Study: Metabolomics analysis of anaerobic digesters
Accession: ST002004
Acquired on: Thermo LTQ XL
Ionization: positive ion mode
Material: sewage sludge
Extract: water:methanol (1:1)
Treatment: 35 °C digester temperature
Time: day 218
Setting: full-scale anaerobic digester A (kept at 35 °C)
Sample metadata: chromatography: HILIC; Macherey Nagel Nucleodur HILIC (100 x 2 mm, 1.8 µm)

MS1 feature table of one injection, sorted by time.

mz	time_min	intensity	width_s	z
268.103	9.98	1.4e5	34	-
607.123	9.98	6.6e4	9	1
303.087	9.98	5.9e4	8	-
623.158	9.98	5.7e4	9	-
303.046	9.98	4.0e4	15	-
303.090	9.98	3.7e4	17	-
320.113	9.98	3.3e4	12	-
302.991	9.98	2.5e4	18	-
303.076	9.99	1.8e5	13	1
303.061	9.99	1.6e5	8	-
303.079	9.99	1.1e5	11	-
320.102	9.99	8.3e4	8	-
320.086	9.99	7.4e4	8	-
286.129	9.99	3.3e4	31	-
286.099	9.99	3.2e4	39	-
630.668	9.99	2.0e4	11	-
303.074	10.01	1.7e5	4	1
286.108	10.01	8.7e4	15	-
286.120	10.01	7.9e4	27	-
320.101	10.01	7.7e4	9	-
320.087	10.01	7.3e4	8	-
320.111	10.01	2.8e4	16	-
303.040	10.01	2.5e4	15	-
361.120	10.01	1.5e4	9	-
625.154	10.01	8.7e3	13	-
268.097	10.02	6.2e4	10	-
303.094	10.02	3.4e4	13	-
303.097	10.02	2.7e4	15	-
286.137	10.02	1.8e4	17	-
370.295	10.02	1.6e4	16	-
193.142	10.02	1.2e4	27	-
286.132	10.03	1.9e4	13	-
302.994	10.03	1.6e4	5	-
270.099	10.03	1.2e4	27	-
286.254	10.05	2.0e4	31	-
326.053	10.05	1.5e4	24	-
343.023	10.06	1.6e4	13	-
570.163	10.08	6.7e4	29	1
320.083	10.08	4.0e4	12	-
287.121	10.08	2.3e4	39	-
